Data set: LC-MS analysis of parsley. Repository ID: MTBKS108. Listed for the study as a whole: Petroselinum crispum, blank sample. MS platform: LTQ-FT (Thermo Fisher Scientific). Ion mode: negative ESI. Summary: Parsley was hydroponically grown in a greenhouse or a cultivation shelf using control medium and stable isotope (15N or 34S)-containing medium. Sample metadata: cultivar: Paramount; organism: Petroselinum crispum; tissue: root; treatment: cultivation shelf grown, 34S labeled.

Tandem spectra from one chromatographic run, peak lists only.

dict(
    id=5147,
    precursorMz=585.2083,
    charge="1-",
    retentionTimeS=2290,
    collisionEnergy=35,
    mzs=[374.9905, 376.1581, 377.1685, 380.3836, 381.3322, 537.0740, 538.0539, 538.9883, 541.2769, 567.4838],
    intensities=[358, 462, 863, 100, 134, 117, 153, 999, 220, 95]
)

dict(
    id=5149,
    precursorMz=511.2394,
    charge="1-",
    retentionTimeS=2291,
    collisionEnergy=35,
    mzs=[379.3716, 465.3216, 493.3669],
    intensities=[90, 999, 26]
)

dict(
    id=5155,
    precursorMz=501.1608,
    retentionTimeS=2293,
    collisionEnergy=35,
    mzs=[176.9250, 178.8952, 192.9716, 221.0879, 262.8974, 445.3445, 455.4600, 456.4044, 457.3213, 483.1784],
    intensities=[365, 687, 366, 298, 538, 999, 383, 558, 791, 497]
)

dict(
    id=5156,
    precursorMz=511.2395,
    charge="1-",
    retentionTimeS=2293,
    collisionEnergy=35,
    mzs=[379.3725, 465.3150, 493.4073],
    intensities=[150, 999, 36]
)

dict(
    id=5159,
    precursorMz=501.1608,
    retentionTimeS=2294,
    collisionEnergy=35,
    mzs=[176.9178, 179.0471, 201.0268, 221.0751, 262.8095, 381.1953, 445.2563, 457.3118, 482.8835, 483.5093],
    intensities=[249, 519, 373, 917, 775, 788, 999, 938, 319, 300]
)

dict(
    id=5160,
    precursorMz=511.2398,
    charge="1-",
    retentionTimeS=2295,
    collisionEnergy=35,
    mzs=[217.2472, 361.3420, 379.2686, 465.3023, 493.2333],
    intensities=[20, 21, 244, 999, 62]
)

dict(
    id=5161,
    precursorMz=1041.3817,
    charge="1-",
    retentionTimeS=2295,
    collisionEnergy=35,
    mzs=[405.2419, 523.5496, 567.1473, 831.5449, 907.5715, 909.6992, 928.6023, 955.1765, 1013.9297, 1023.3512],
    intensities=[329, 999, 310, 618, 719, 760, 458, 291, 431, 718]
)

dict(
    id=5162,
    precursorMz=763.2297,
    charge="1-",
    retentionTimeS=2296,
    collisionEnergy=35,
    mzs=[265.2140, 677.3134, 719.2318],
    intensities=[31, 20, 999]
)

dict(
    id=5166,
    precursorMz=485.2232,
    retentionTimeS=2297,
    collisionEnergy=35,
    mzs=[439.2819, 441.2722, 467.1355],
    intensities=[999, 21, 20]
)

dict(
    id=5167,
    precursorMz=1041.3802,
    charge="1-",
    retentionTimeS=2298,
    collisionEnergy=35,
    mzs=[536.9913, 549.7578, 556.0167, 608.5272, 615.5729, 723.5001, 759.5863, 861.1655, 923.3225, 1023.3937],
    intensities=[528, 416, 437, 528, 418, 921, 999, 517, 888, 653]
)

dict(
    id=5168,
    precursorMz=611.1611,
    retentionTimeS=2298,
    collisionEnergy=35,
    mzs=[399.1735, 425.2493, 443.2732, 461.2599, 567.2674, 579.3036, 593.2159],
    intensities=[66, 247, 96, 157, 999, 529, 184]
)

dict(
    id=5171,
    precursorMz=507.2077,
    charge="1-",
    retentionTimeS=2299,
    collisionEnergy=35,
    mzs=[174.9413, 221.1201, 344.2000, 345.2025, 374.2466, 447.1227, 461.2591, 463.3517, 488.5496, 489.3922],
    intensities=[61, 45, 44, 62, 45, 106, 999, 59, 58, 109]
)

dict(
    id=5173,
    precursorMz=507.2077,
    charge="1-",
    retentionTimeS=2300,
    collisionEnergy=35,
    mzs=[347.2181, 463.2707, 465.3328, 491.1611],
    intensities=[35, 999, 48, 56]
)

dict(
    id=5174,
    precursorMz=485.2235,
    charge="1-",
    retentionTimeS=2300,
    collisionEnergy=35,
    mzs=[439.2827, 467.3114],
    intensities=[999, 20]
)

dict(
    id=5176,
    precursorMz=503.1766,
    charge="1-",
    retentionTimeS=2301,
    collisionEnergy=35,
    mzs=[161.0402, 179.0476, 221.0437, 263.0723, 341.1799, 343.2332, 359.2578, 383.2026, 413.2851, 458.5233],
    intensities=[109, 140, 209, 63, 999, 263, 206, 38, 84, 39]
)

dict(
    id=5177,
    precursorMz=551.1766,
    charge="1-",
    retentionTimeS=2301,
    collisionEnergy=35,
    mzs=[178.0325, 192.9828, 195.0795, 327.2701, 341.1956, 389.0261, 489.1562],
    intensities=[20, 383, 49, 32, 139, 999, 23]
)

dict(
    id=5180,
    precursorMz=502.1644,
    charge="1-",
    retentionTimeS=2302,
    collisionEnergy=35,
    mzs=[159.0223, 177.0049, 179.0293, 201.1113, 221.1010, 243.1431, 262.8497, 339.1551, 381.1122, 457.2317],
    intensities=[284, 347, 840, 280, 628, 276, 999, 188, 343, 241]
)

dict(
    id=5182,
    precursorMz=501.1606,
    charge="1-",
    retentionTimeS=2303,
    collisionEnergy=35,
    mzs=[160.9820, 179.0542, 221.0188, 262.7937, 264.0703, 337.2345, 341.1829, 343.1644, 359.3142, 382.1784],
    intensities=[145, 213, 230, 112, 72, 75, 999, 313, 185, 68]
)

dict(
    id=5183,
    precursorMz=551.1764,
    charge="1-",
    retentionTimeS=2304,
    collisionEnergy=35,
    mzs=[165.0754, 178.0773, 193.1003, 195.0607, 327.1994, 341.1771, 389.1153, 489.1330],
    intensities=[43, 21, 463, 64, 39, 111, 999, 35]
)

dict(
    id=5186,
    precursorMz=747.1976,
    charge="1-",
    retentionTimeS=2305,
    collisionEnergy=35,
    mzs=[703.2518],
    intensities=[999]
)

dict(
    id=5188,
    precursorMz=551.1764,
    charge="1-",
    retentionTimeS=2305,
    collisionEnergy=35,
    mzs=[165.0710, 178.0748, 193.0628, 195.0834, 327.1439, 341.1291, 389.1036, 489.1359],
    intensities=[29, 40, 644, 92, 67, 76, 999, 61]
)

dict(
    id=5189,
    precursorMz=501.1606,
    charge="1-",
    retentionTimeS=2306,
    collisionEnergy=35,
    mzs=[161.0388, 179.0269, 221.1230, 262.8160, 263.9632, 341.2538, 343.2405, 359.2459, 382.2208, 413.3318],
    intensities=[201, 359, 385, 209, 215, 999, 170, 241, 169, 126]
)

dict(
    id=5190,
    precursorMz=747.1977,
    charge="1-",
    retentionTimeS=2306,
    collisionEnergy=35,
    mzs=[703.3250],
    intensities=[999]
)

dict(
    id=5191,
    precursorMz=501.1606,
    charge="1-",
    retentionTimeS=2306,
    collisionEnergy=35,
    mzs=[158.9547, 161.0258, 177.0718, 178.8095, 200.9615, 221.0249, 242.9136, 260.9967, 262.8769, 381.1504],
    intensities=[233, 183, 298, 800, 292, 652, 163, 151, 999, 327]
)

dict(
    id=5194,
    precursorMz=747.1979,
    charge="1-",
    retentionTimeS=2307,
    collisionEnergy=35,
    mzs=[703.2618],
    intensities=[999]
)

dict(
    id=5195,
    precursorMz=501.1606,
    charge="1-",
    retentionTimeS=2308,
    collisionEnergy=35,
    mzs=[159.0616, 177.0023, 178.9873, 201.0942, 221.1325, 243.1230, 262.9056, 339.1243, 381.1785, 423.2938],
    intensities=[282, 391, 876, 245, 495, 246, 999, 209, 523, 166]
)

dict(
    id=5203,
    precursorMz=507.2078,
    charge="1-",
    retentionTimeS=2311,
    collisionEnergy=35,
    mzs=[175.0072, 335.1943, 345.3855, 425.2830, 427.1735, 447.2505, 461.3126, 463.2440, 471.2266, 489.3126],
    intensities=[75, 80, 50, 91, 39, 120, 999, 48, 43, 233]
)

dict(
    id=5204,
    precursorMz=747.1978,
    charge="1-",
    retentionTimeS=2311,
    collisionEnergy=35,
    mzs=[703.4898, 704.2420],
    intensities=[135, 999]
)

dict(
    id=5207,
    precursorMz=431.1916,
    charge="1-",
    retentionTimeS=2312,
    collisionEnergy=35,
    mzs=[142.9689, 160.8691, 179.0104, 224.9558, 268.0968, 269.0899, 270.0578, 311.1651, 385.3504, 386.6745],
    intensities=[42, 70, 883, 243, 91, 999, 51, 69, 52, 35]
)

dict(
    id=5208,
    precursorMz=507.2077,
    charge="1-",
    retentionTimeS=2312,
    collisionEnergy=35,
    mzs=[175.0587, 335.1582, 417.2083, 425.2911, 427.1676, 447.3087, 461.3189, 463.2178, 488.5611, 489.4225],
    intensities=[66, 72, 95, 119, 117, 95, 999, 82, 78, 179]
)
